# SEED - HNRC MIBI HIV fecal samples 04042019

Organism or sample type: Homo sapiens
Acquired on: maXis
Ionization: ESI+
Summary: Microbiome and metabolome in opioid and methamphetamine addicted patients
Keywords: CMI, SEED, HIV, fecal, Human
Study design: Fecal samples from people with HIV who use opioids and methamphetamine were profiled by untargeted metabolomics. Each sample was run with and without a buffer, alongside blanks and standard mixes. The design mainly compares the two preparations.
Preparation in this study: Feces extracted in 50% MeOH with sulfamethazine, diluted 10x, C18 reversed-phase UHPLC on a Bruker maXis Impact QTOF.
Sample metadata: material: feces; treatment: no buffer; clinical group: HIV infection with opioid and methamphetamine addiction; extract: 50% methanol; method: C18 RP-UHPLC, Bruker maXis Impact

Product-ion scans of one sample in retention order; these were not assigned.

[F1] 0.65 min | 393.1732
152.1177;3.5, 207.0817;4.4, 393.1723;100.0

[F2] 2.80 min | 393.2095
70.0639;4.3, 84.0430;4.1, 84.0802;7.4, 110.0687;8.5, 120.0802;11.2, 121.0870;4.5, 129.1006;8.6, 130.0658;3.4, 132.0780;4.8, 136.0731;4.0, 166.0889;5.0, 201.1250;3.5, 203.0695;3.4, 231.1350;4.5, 277.1172;5.0, 393.2096;100.0

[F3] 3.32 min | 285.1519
84.0798;59.6, 110.0606;7.3, 120.0789;7.0, 125.0846;6.4, 126.0925;10.1, 130.0660;8.7, 130.0869;13.7, 147.0415;7.3, 195.0980;6.4, 196.1081;9.2, 209.1065;7.8, 211.1230;19.4, 241.0938;12.7, 242.1064;6.3, 243.1144;9.6, 251.1213;6.3, 255.1146;100.0, 256.1148;19.7, 257.1194;6.9, 269.1257;12.9

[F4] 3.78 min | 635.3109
343.1664;100.0, 344.1694;26.7, 467.2397;4.8, 510.2271;5.4, 511.2298;7.3, 635.3096;15.6

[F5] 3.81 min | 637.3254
343.1670;50.2, 344.1741;100.0, 345.1777;18.3, 469.2578;19.2, 470.2629;4.2, 512.2408;14.3, 513.2439;6.1, 637.3253;41.0

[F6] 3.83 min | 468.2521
110.0716;17.5, 156.0766;23.9, 285.1611;8.7, 343.1671;16.1, 344.1746;100.0, 345.1775;23.3, 468.2530;8.9

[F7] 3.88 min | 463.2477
265.1336;6.0, 320.1543;7.3, 321.1363;31.2, 322.1382;5.6, 338.1632;100.0, 339.1665;21.8, 344.1746;5.8, 463.2469;7.2

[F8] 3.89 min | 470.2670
110.0718;42.4, 111.0751;4.3, 126.0922;6.4, 152.0703;5.4, 156.0768;60.8, 157.0793;4.6, 166.0874;25.6, 178.0880;5.2, 180.1028;11.2, 192.1002;4.4, 271.1425;4.2, 285.1621;13.9, 343.1673;14.8, 344.1741;54.0, 345.1824;100.0, 346.1853;26.0, 422.3016;4.4, 468.2453;4.8, 468.3109;42.0, 470.2685;36.2

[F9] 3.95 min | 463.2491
124.0762;5.3, 156.0126;4.5, 166.0875;6.3, 174.0946;6.5, 180.1033;10.3, 320.1540;4.1, 321.1376;28.7, 322.1400;7.1, 338.1630;100.0, 339.1689;22.1, 340.1707;6.8, 463.2496;5.5

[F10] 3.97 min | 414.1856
120.0815;9.8, 124.0761;4.8, 126.0944;4.2, 172.0760;4.8, 174.0541;3.8, 180.1053;6.8, 215.1161;6.5, 235.1264;4.0, 236.0965;6.9, 241.0999;3.8, 249.1397;4.5, 257.2265;5.7, 273.1276;5.0, 287.1026;5.8, 294.1411;49.8, 295.1399;9.3, 360.2590;4.7, 396.2823;8.7, 397.1574;21.9, 398.1585;4.7, 414.1853;100.0

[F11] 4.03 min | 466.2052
84.0816;19.9, 108.0832;14.1, 110.0731;80.2, 120.0820;23.1, 137.0838;13.9, 146.0988;9.9, 147.0948;10.8, 156.0775;100.0, 159.0930;22.0, 167.1193;92.9, 172.0073;15.9, 175.0881;21.3, 179.0941;36.5, 180.1003;28.1, 192.1033;19.9, 200.1448;20.3, 201.1480;9.6, 206.1198;18.2, 276.1856;83.5, 277.1937;16.2, 422.3102;26.0, 463.2947;17.3

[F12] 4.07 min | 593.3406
343.1697;99.5, 344.1766;100.0, 345.1800;20.8, 466.2397;5.1, 467.2461;5.0, 468.2550;20.7, 469.2613;16.0, 470.2656;4.4, 591.3250;16.1, 593.3404;31.0

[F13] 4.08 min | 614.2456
124.0398;7.6, 129.0700;5.1, 146.0975;6.3, 172.0080;34.8, 190.0869;4.9, 202.0862;11.0, 202.1610;11.1, 245.1672;14.6, 261.1628;13.8, 263.1783;100.0, 264.1813;17.9, 313.1555;7.3, 325.1559;10.6, 365.1531;30.8, 366.1589;20.0, 367.1644;7.3, 408.1999;5.1, 434.1813;5.4, 443.2431;5.8, 490.2382;23.4, 491.2442;19.8, 492.2529;11.0

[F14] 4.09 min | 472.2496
124.0779;5.1, 168.0673;10.0, 180.1037;100.0, 181.1046;13.4, 293.1530;7.5, 303.1739;16.0, 343.1642;5.0, 347.1649;11.0, 352.1831;11.4

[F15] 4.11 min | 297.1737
83.0860;10.1, 96.0817;11.5, 110.0607;37.2, 124.0764;70.3, 125.0840;33.7, 126.0914;8.9, 136.0775;33.2, 164.0718;36.4, 166.0883;9.2, 180.1029;7.9, 197.1090;7.5, 211.1243;44.6, 212.1302;19.7, 225.1397;18.7, 226.1450;13.9, 239.1565;7.8, 269.1293;17.8, 270.1396;15.2, 271.1467;19.9, 283.1467;11.3, 285.1635;100.0, 286.1637;18.8

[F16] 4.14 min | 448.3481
84.0816;18.9, 108.0812;5.8, 120.0811;8.6, 146.0977;10.0, 150.0921;6.5, 156.0129;26.0, 167.1197;100.0, 168.1218;8.1, 192.1030;10.7, 200.1452;10.6, 206.1202;18.2, 258.1763;4.6, 275.1794;9.1, 276.1863;93.8, 277.1910;11.9, 293.1887;10.0, 360.1417;11.8, 432.2010;4.1

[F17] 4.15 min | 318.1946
91.0549;29.9, 99.0197;4.7, 100.0762;11.4, 117.0709;15.8, 127.0512;47.5, 129.0712;15.2, 131.0867;20.5, 140.0541;100.0, 141.0569;8.1, 143.0867;6.2, 157.1028;13.9, 171.0970;24.5, 197.0943;11.8, 214.1210;29.2, 271.1467;5.1

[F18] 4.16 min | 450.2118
84.0813;25.1, 108.0450;4.3, 108.0818;8.8, 110.0719;7.9, 120.0819;12.0, 125.1083;4.4, 140.0181;4.2, 146.0977;10.5, 150.0935;7.7, 156.0131;23.6, 167.1199;100.0, 168.1224;10.8, 192.1041;10.7, 200.1453;9.6, 206.1200;22.8, 258.1742;4.1, 275.1809;5.9, 276.1865;81.9, 277.1896;17.3, 293.1902;10.4, 360.1420;7.3, 404.2979;6.4

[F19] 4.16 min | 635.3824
100.0767;4.1, 127.0512;5.8, 197.0945;8.4, 214.1209;16.8, 361.1971;16.6, 362.2000;5.6, 447.2819;5.6, 448.2655;100.0, 449.2693;28.1, 450.2726;4.5, 465.2921;97.6, 466.2954;30.8, 467.2963;4.7, 635.3807;7.6

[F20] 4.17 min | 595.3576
108.0459;10.3, 124.0410;8.1, 156.0132;15.8, 172.0084;41.0, 202.1610;11.7, 245.1683;13.2, 257.0962;7.7, 261.1628;19.9, 263.1787;100.0, 264.1815;15.4, 343.1698;40.0, 344.1757;83.5, 345.1834;39.5, 408.1974;15.4, 409.2377;7.6, 422.2095;12.9, 468.2560;14.6, 469.2620;10.9, 470.2709;38.2, 471.2731;10.6, 593.3380;26.0, 595.3541;28.8

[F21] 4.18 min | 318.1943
91.0548;34.6, 99.0194;4.5, 100.0765;12.7, 117.0705;15.4, 127.0510;49.8, 129.0703;13.7, 131.0865;22.8, 138.0379;5.2, 140.0539;100.0, 141.0576;6.3, 142.0498;4.6, 143.0877;4.9, 157.1025;13.7, 171.0967;25.1, 197.0942;12.0, 214.1212;30.4, 271.1471;6.6

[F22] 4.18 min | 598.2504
108.0452;4.6, 120.0813;5.0, 124.0405;9.6, 129.0585;6.8, 129.0695;8.2, 146.0976;8.0, 147.0663;4.2, 156.0123;8.3, 172.0082;47.4, 202.1610;13.5, 220.1725;4.0, 237.1984;5.3, 245.1676;17.8, 257.0981;7.7, 261.1626;18.2, 263.1786;100.0, 264.1815;17.9, 408.2000;12.1, 409.2380;5.1, 422.2095;6.3, 434.1805;5.5

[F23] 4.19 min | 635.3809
100.0766;6.6, 127.0506;7.0, 140.0553;4.4, 197.0917;5.7, 214.1206;18.5, 361.1954;23.1, 448.2643;100.0, 449.2698;31.7, 450.2675;4.7, 464.2289;5.5, 465.2288;7.4, 465.2901;86.4, 466.2931;32.6, 635.3799;6.0

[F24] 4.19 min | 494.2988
396.3311;46.1, 397.3338;14.6, 414.3420;100.0, 415.3452;31.2, 416.3481;4.3, 494.2990;13.9

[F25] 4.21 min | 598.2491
84.0810;4.9, 108.0449;17.3, 120.0815;6.0, 129.0706;13.7, 146.0977;7.6, 156.0125;100.0, 157.0151;7.4, 172.0079;10.4, 189.1041;8.9, 202.1610;17.9, 241.1032;7.5, 245.1671;45.3, 246.1706;8.6, 259.1470;6.7, 260.1529;6.3, 261.1622;20.8, 263.1783;25.1, 264.1812;5.0, 392.2057;6.5, 416.1692;4.9, 418.1833;9.5, 422.2095;9.5

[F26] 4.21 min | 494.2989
396.3307;46.2, 397.3341;16.2, 414.3412;100.0, 415.3452;31.1, 416.3478;5.1, 474.3633;5.2, 494.2979;14.1

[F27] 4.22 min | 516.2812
98.0948;1.5, 124.0760;1.4, 180.1045;3.0, 396.3301;34.1, 397.3350;9.5, 436.3165;1.9, 516.2813;100.0

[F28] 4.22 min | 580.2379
69.0340;19.0, 84.0813;20.8, 113.0604;46.0, 120.0814;7.8, 156.0123;55.9, 172.0081;16.7, 217.1481;9.7, 218.1554;12.1, 236.1659;7.8, 241.1013;13.5, 253.1925;8.2, 261.1625;8.8, 273.0931;23.3, 279.1722;7.0, 388.2028;22.9, 405.2040;9.7, 406.2126;56.4, 407.2172;16.0, 416.1688;10.6, 424.1944;100.0, 425.1976;28.5, 562.2285;7.1

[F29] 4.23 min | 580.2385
69.0339;26.3, 84.0812;32.3, 108.0451;8.8, 113.0604;33.2, 140.0173;11.3, 146.0979;8.0, 156.0125;100.0, 172.0077;16.0, 241.1026;13.3, 259.1460;16.8, 260.1539;20.6, 261.1607;15.0, 273.0918;12.5, 388.2005;9.2, 405.2062;8.4, 406.2134;81.5, 407.2186;25.7, 416.1680;21.3, 417.1691;7.7, 423.2146;10.9, 424.1948;55.2, 425.1985;16.6

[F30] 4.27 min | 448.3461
110.0715;7.4, 128.0716;6.9, 156.0784;7.3, 161.1333;13.3, 212.0396;5.2, 255.2132;13.0, 273.2232;28.0, 274.2295;4.8, 383.2982;6.1, 406.3103;7.1, 430.3352;100.0, 431.3385;34.0, 448.3464;11.3

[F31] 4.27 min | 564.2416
98.0064;7.1, 113.0603;8.7, 120.0813;5.1, 129.0704;6.9, 172.0080;22.6, 202.1599;59.2, 203.1647;9.6, 208.0987;11.9, 234.1487;4.8, 252.1762;6.5, 320.1523;40.7, 321.1559;9.6, 349.1749;7.8, 375.2317;18.7, 393.2413;100.0, 394.2472;26.5, 410.1942;6.3, 492.2461;6.2, 493.2299;5.2, 520.2499;7.5, 550.2543;4.7, 564.2403;11.1

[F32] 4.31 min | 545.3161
271.1450;25.8, 272.1480;7.8, 297.1613;37.5, 298.1688;18.2, 406.2163;15.4, 407.2203;5.0, 419.2211;8.0, 420.2300;25.9, 421.2385;100.0, 422.2434;34.9, 423.2436;6.0, 545.3163;23.9

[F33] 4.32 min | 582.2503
108.0443;10.0, 120.0807;4.4, 129.0577;7.0, 129.0684;9.6, 146.0967;5.4, 147.0653;5.8, 156.0116;100.0, 157.0147;7.6, 158.0078;4.4, 189.1027;8.6, 202.1599;14.2, 241.1014;11.9, 245.1653;43.9, 246.1686;8.2, 260.1526;4.1, 261.1604;11.8, 263.1765;6.7, 392.2013;10.9, 406.2112;9.0, 416.1646;4.6, 418.1803;8.2

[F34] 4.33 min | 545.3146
166.0865;11.5, 180.0998;5.9, 271.1465;21.4, 272.1519;14.3, 297.1606;49.5, 298.1688;59.2, 299.1702;10.4, 405.2126;5.8, 406.2121;21.7, 419.2213;7.8, 420.2296;26.1, 421.2370;100.0, 422.2427;56.1, 423.2440;14.8, 542.6359;19.8, 542.9689;21.1, 543.3094;10.8, 545.3174;28.8

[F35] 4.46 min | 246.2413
88.0749;5.0, 102.0876;7.2, 106.0851;16.2, 228.2299;27.4, 246.2420;100.0

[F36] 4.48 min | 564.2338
69.0327;17.9, 108.0433;9.1, 113.0588;26.2, 136.0749;4.3, 156.0101;100.0, 157.0129;7.5, 158.0060;4.6, 202.1575;24.9, 218.1531;9.7, 241.0987;29.0, 242.1020;4.3, 334.1267;16.0, 389.2047;11.2, 407.2150;12.0, 408.1931;37.4, 409.1965;10.7

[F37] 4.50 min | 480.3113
158.9982;4.8, 180.1013;4.3, 214.0494;23.6, 215.0535;10.5, 242.0477;4.5, 313.1532;12.2, 342.0763;9.0, 360.0405;16.6, 360.0862;10.2, 378.0532;14.3, 382.3445;100.0, 383.3492;26.4, 384.3442;4.3, 396.0646;14.6, 446.1086;4.4, 464.1234;41.4, 465.1292;13.4, 466.1217;5.7

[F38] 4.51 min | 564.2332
69.0326;24.7, 86.0935;5.8, 108.0420;10.0, 113.0591;20.9, 129.0702;7.9, 156.0098;100.0, 157.0149;8.9, 172.0045;19.6, 180.1017;6.3, 202.1565;31.2, 214.1233;4.7, 217.1425;5.4, 218.1532;12.0, 241.0986;28.7, 318.1304;9.3, 334.1253;9.2, 373.2103;9.5, 391.2205;27.1, 392.2227;6.8, 407.2125;4.7, 408.1914;51.9, 409.1967;12.1

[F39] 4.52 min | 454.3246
108.0457;4.6, 110.0704;47.8, 111.0720;7.3, 119.0821;4.5, 142.9352;4.2, 156.0081;10.2, 156.0740;58.2, 157.0785;10.9, 166.0854;5.6, 168.1052;3.8, 173.1289;4.6, 180.1029;8.6, 343.1644;6.0, 355.2596;5.2, 405.2860;4.3, 406.3014;5.9, 408.1871;3.7, 408.3190;27.6, 409.3190;8.1, 410.3312;5.7, 452.3097;29.4, 454.3242;100.0

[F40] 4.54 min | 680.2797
113.0584;25.8, 156.0088;15.6, 166.0839;23.0, 192.1004;100.0, 194.1145;25.2, 198.0856;15.3, 204.0997;17.1, 264.0833;29.2, 266.1000;62.8, 267.1035;14.3, 288.0529;21.0, 301.1502;24.2, 303.1647;31.3, 317.1805;26.0, 343.1616;23.9, 389.1660;26.8, 392.1950;34.6, 524.2361;36.0, 525.2412;15.9, 590.2363;15.2, 677.3046;35.4, 678.3062;14.5

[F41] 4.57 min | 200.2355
114.1260;1.2, 116.1421;29.1, 200.2354;100.0

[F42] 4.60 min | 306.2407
80.0483;18.6, 81.0517;1.2, 83.0850;1.2, 97.1020;0.9, 149.1349;0.8, 306.2404;100.0

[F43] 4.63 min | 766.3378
98.0046;16.0, 169.0784;10.4, 187.0885;7.5, 242.0939;5.8, 252.1743;7.9, 349.1690;8.2, 361.1883;8.9, 422.2419;16.1, 465.2476;17.8, 466.2446;5.9, 492.2717;6.6, 519.2379;61.6, 520.2399;26.2, 521.2433;7.8, 536.2632;71.7, 537.2697;30.1, 538.2614;10.5, 562.2412;7.7, 580.2526;100.0, 581.2549;39.0, 582.2571;13.3, 766.3393;7.9

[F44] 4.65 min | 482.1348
158.9991;4.3, 184.0372;6.7, 202.0471;13.3, 214.0484;55.7, 215.0536;16.8, 232.0581;7.3, 342.0743;5.9, 360.0406;34.8, 360.0825;4.3, 361.0455;6.9, 362.0403;9.1, 378.0511;40.7, 379.0552;7.2, 380.0490;16.7, 396.0635;31.7, 397.0635;7.5, 398.0611;9.5, 464.1238;100.0, 465.1291;24.9, 466.1221;33.8, 467.1240;5.9, 482.1351;70.6

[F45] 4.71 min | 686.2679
113.0557;0.5, 180.1001;0.7, 250.1055;0.6, 266.1039;0.9, 267.1063;0.6, 291.1706;0.6, 328.1089;0.5, 440.1984;0.6, 441.1618;0.6, 530.2307;2.2, 531.2293;1.0, 556.2044;1.8, 557.2176;0.6, 596.2365;9.2, 597.2418;3.3, 598.2357;0.7, 638.7477;0.6, 683.2540;1.5, 683.7632;1.1, 684.2606;0.5, 686.2680;100.0

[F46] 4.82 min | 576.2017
124.0380;6.9, 124.0799;5.0, 133.0844;9.1, 146.0932;5.4, 156.0099;11.6, 166.0883;5.8, 172.0050;9.6, 177.1115;5.7, 200.1431;5.7, 202.1586;36.5, 228.1004;5.9, 272.0911;8.9, 274.1076;5.9, 316.1183;9.6, 371.1953;24.4, 389.2065;100.0, 390.2092;17.9, 560.2066;12.1

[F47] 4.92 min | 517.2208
109.0990;4.9, 120.0773;4.3, 124.0789;5.5, 142.9380;100.0, 172.0056;11.4, 355.2641;4.8, 397.2728;5.7, 408.1932;10.8, 419.2530;7.7, 437.2636;4.7, 447.2820;6.2, 517.2197;27.9

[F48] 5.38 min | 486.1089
126.0519;1.5, 131.0829;1.9, 156.0142;2.2, 203.1425;1.3, 392.0074;1.2, 400.0392;6.8, 401.0369;2.0, 402.0348;2.6, 403.0285;1.3, 442.1204;9.3, 443.1221;2.9, 444.1163;2.3, 486.1073;100.0

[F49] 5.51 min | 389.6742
91.0531;5.6, 98.0053;100.0, 99.0070;6.4, 117.0686;6.9, 127.0490;8.1, 131.0851;9.4, 140.0523;96.2, 141.0566;7.9, 142.0483;4.5, 143.0858;4.3, 171.0943;35.9, 172.0971;4.9, 188.1032;4.5, 197.0741;66.6, 198.0811;14.1, 199.0720;4.6, 252.1163;36.1, 252.1746;14.8, 253.1197;6.3, 341.1615;6.0, 361.1911;4.7

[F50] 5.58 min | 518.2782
395.2286;30.6, 396.2302;9.6, 411.2187;11.6, 413.2357;78.3, 414.2380;21.2, 429.2283;48.2, 430.2347;10.3, 431.2471;100.0, 432.2462;29.5, 433.2575;5.9, 435.2433;7.5, 447.2418;53.5, 448.2470;12.6, 449.2572;79.0, 450.2575;19.9, 465.2508;44.9, 466.2574;9.8, 467.2646;48.4, 468.2705;12.1, 477.2464;9.6, 495.2608;16.6, 496.2638;6.1

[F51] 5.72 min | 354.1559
70.9951;9.3, 91.0564;5.4, 98.0055;50.5, 117.0686;5.5, 127.0480;4.2, 129.0706;6.3, 131.0840;6.4, 133.1009;5.3, 140.0526;100.0, 141.0553;5.2, 142.0477;4.4, 145.0971;4.4, 171.0950;20.1, 197.0726;20.8, 227.1785;10.2, 252.1761;10.4, 335.1917;5.2, 337.2569;4.2

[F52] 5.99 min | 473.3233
109.1014;2.7, 133.1041;3.1, 149.0972;3.6, 471.3083;17.0, 473.3249;100.0

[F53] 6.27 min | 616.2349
331.9561;21.0, 393.9734;28.4, 413.9747;38.6, 475.9969;54.0, 477.6709;19.8, 478.0009;34.0, 486.1667;16.2, 540.0066;100.0, 558.0173;29.2, 616.2315;67.9

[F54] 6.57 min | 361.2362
169.1037;10.7, 170.1092;6.2, 171.1205;7.3, 196.1240;5.5, 211.1449;19.2, 223.1514;8.5, 297.2542;8.5, 309.2580;8.5, 361.2352;100.0

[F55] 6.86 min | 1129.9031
163.1469;4.9, 195.1378;5.5, 209.1544;5.3, 249.1839;4.8, 263.2004;4.4, 323.2719;6.2, 341.2842;15.3, 342.2888;5.4, 359.2949;100.0, 360.2976;31.2, 361.3011;4.0

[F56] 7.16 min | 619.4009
125.9904;2.1, 289.9438;3.8, 290.9276;2.5, 311.9498;2.1, 331.9525;4.3, 351.9597;5.0, 393.9712;10.7, 413.9770;4.8, 415.9743;6.3, 455.9862;8.1, 457.9832;3.4, 475.9944;14.5, 477.9905;16.6, 540.0073;50.0, 541.0055;4.3, 558.0165;14.6, 561.3944;6.3, 562.4059;2.1, 619.4043;100.0

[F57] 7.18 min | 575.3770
81.0710;4.4, 189.1645;4.4, 343.2197;5.0, 517.3664;8.4, 575.3771;100.0

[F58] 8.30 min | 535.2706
120.9638;4.5, 128.9533;8.7, 285.0086;5.3, 436.2563;6.6, 463.2885;6.0, 507.2747;19.0, 535.2699;100.0

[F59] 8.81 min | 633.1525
223.0647;2.2, 227.0418;1.1, 283.0384;1.0, 286.9993;0.9, 329.2465;5.2, 330.2406;1.1, 333.1216;1.2, 355.0724;2.2, 356.0692;1.6, 357.0666;3.5, 361.0264;0.9, 373.0995;1.0, 630.4827;1.5, 633.1495;100.0

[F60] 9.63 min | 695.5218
184.8875;3.1, 190.9007;4.9, 226.9474;2.6, 284.8047;2.5, 321.2395;28.1, 322.2433;5.8, 397.2753;3.2, 692.4658;3.4, 695.5243;100.0

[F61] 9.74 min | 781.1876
73.0463;2.3, 132.9886;2.3, 184.8879;3.3, 216.9262;2.1, 301.0564;2.3, 355.0740;2.7, 357.0687;4.5, 359.0267;3.2, 362.0224;2.4, 371.1027;2.6, 373.0970;3.3, 431.0862;2.3, 781.1872;100.0

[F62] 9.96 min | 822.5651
158.9623;5.1, 216.9244;7.3, 218.9192;4.8, 342.7763;4.5, 552.8987;5.4, 820.2886;4.8, 820.5447;4.4, 822.5657;100.0

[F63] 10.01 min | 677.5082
128.0350;3.4, 284.8124;5.9, 435.2911;13.2, 436.2884;3.8, 442.3402;3.9, 443.3461;3.2, 590.4781;10.2, 591.4752;5.4, 659.5071;6.0, 677.5099;100.0
